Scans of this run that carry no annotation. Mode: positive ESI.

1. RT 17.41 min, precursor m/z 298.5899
strong (>30%): 180.1179 253.0481 255.0544 280.1293 281.2076
medium (5-30%): 149.1154 165.1384 168.9593 181.0530 212.9594 222.0216 254.9018 256.2917 270.0534 278.8103 280.7012 282.1368 285.2721

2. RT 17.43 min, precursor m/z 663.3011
strong (>30%): 551.2739 607.3073 608.2899
medium (5-30%): 336.0992 489.3304 495.2565 496.2124 543.3837 549.2040 550.3235 552.2777 617.3722 647.3497 661.4506
weak (<5%): 405.1963 481.1881 616.5628 645.3706

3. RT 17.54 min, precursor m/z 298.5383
strong (>30%): 180.0420 256.2039 280.1085
medium (5-30%): 182.0222 198.9923 215.2647 235.0846 238.3029 254.8406 255.8085 256.8661 257.8075 272.8656 273.1500 278.7721 281.2581 295.3665 296.9596

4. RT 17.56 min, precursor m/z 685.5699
strong (>30%): 429.0063 429.9910
medium (5-30%): 268.8858 354.9811 356.0305 431.0176 431.9922 445.1342 639.3339 640.1226 666.4978 667.4991 683.3486
weak (<5%): 284.9069 358.9304 515.3047 664.4149 666.7041

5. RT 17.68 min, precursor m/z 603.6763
strong (>30%): 265.2194 339.3286 437.2109 582.3700 584.9841 585.4219 586.2476 586.6418 587.4183
medium (5-30%): 295.2164 321.2001 529.3955 555.4712 559.1205 584.2156 584.3693 593.4032 594.4574

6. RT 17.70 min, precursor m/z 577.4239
strong (>30%): 556.1517 556.6546 557.1450 575.3578
medium (5-30%): 502.2249 530.3093 531.3010 534.6326 547.1749 547.7021 548.1243 548.6567 555.6515 557.6340 558.1122 559.3280 560.3062 568.4875

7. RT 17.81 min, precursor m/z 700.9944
strong (>30%): 682.6052 683.6019
medium (5-30%): 664.5992 665.6509 684.5806
weak (<5%): 282.2492 400.4243 424.3138 472.3261 634.6547 646.5916 647.5759 654.3828 659.5250 660.2411 666.4778 683.1002

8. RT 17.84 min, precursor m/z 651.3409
strong (>30%): 649.3625
medium (5-30%): 311.0842 483.3093 552.6560 553.5922 570.2452 579.2293 581.7715 583.3970 614.8588 617.3661 628.5847 629.0948 629.5654 632.6148 632.9515 634.5239 640.9340

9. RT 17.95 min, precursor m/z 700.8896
strong (>30%): 682.5996 683.5792
medium (5-30%): 664.5880 665.5644 684.6248
weak (<5%): 282.2057 300.2966 442.2634 601.4502 603.5294 646.6003 647.6787 653.6592 661.9921 664.1758 666.5990 678.2318 683.0037

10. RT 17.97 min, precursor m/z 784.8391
strong (>30%): 297.2407 578.1497 596.0040 600.4976 619.3030 679.4280 688.3049 741.8568 742.6769 744.5277 764.6559 765.4144 766.8456 767.3067 767.6953 782.4522 782.7123 783.0476

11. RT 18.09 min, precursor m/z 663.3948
strong (>30%): 551.2294 607.2676 608.2843
medium (5-30%): 336.1814 495.2090 496.2987 543.3251 544.3783 549.2261 550.2864 551.3733 551.7688 552.1857 609.3243 622.2849 647.2333 647.4664 648.2476

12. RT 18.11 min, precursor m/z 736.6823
strong (>30%): 480.2517 718.4312
medium (5-30%): 263.2719 538.4156 554.3057 557.5468 569.0946 636.5571 638.5768 662.0532 675.8879 689.9566 690.3130 692.7422 700.0732 712.3900 714.5762 727.1735

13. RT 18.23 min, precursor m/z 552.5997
strong (>30%): 361.8757
medium (5-30%): 359.9181 362.8571 455.1689 472.8279 473.4063 474.6769 491.1149 491.4908 491.7373 492.3364 492.8614 494.2369 494.8140 522.8083 523.1699 523.4414 523.8312

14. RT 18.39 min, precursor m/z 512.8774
strong (>30%): 455.2270 471.7427 472.6599 474.0875 484.6991 485.3021 485.6731 486.0167 486.2899 486.8600 490.2909 491.1230 491.3416 492.3276 493.0465 495.1147 495.5787 505.8478

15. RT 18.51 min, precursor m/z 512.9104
strong (>30%): 455.2282 473.8051 484.6945 485.2527 486.0209 486.5547 486.8741 487.4093 489.5795 490.4756 491.1100 491.5067 493.2729 493.6807 495.0548 504.0774 505.4638 510.7293

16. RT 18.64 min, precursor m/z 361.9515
strong (>30%): 199.9267 261.9390 289.9030 290.8692
medium (5-30%): 172.0185 218.8872 222.2744 264.0114 286.9948 314.9592 317.8983 322.1685 333.0515 334.7983 334.9973 337.9186 338.2885 343.9671

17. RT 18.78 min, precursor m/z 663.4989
strong (>30%): 551.2732 552.2507 607.2826 608.2778 648.3463
medium (5-30%): 495.1949 496.2107 564.5176 616.7606 617.5117 618.5538 632.0903 633.8810 634.4691 638.1166 640.0412 647.3439 653.9808

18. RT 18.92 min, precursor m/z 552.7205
strong (>30%): 361.8618
medium (5-30%): 362.8339 471.7148 473.9023 474.2599 491.0589 491.4104 492.0868 492.3609 492.7064 493.5645 495.7202 496.2760 521.9100 522.5956 523.4584 523.7001 523.9838

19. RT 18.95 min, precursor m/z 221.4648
strong (>30%): 111.0886 122.1173 149.0218 160.9590 178.9281 181.1157 181.9902 193.0958 195.1159 202.0217 202.8458 203.0282 203.8667 219.0219
medium (5-30%): 154.9594 165.0532 176.8725 196.9887

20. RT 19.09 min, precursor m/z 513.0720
strong (>30%): 260.2720 474.1025 475.6696 484.2505 485.6852 488.1457 491.0272 491.2382 491.7279 492.1951 494.3007 494.5868 495.5648 496.1440 497.4640 503.7760 504.4409 505.2044

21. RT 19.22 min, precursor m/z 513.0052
strong (>30%): 413.0575 434.6795 484.7635 484.9361 486.6900 487.1204 488.3273 488.8351 490.8960 491.6695 492.3930 492.7501 493.0512 493.8442 495.0657 495.3397 495.5469 513.0121

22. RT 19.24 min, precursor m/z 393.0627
strong (>30%): 149.0136 267.1402 268.1186 279.0510 355.9075 370.6927
medium (5-30%): 121.9280 173.1155 223.1062 227.1452 238.9767 251.1245 260.3118 269.1207 281.1154 349.0547 383.0531 384.0844

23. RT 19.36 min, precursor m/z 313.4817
strong (>30%): 151.0495 219.1961 227.1647 268.0541
medium (5-30%): 121.1151 147.1156 154.1151 159.0388 187.1157 197.1155 201.1148 225.1156 230.9897 239.0531 267.2719 268.3151 295.9596 298.9903

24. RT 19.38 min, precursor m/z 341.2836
strong (>30%): 193.2404 267.1425 278.1239 312.9620 323.1165
medium (5-30%): 110.8648 242.9908 288.3008
weak (<5%): 131.0115

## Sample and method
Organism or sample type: Fungi
MS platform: amaZon X
Preparation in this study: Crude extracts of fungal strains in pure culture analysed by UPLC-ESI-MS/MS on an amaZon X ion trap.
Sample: material: crude extract of pure fungal culture; method: UPLC-ESI-MS/MS, amaZon X; setting: root endosphere isolate
Project: Metabolomics-based chemotaxonomy of root endophytic fungi - UPLC-ESI-MS/MS dataset
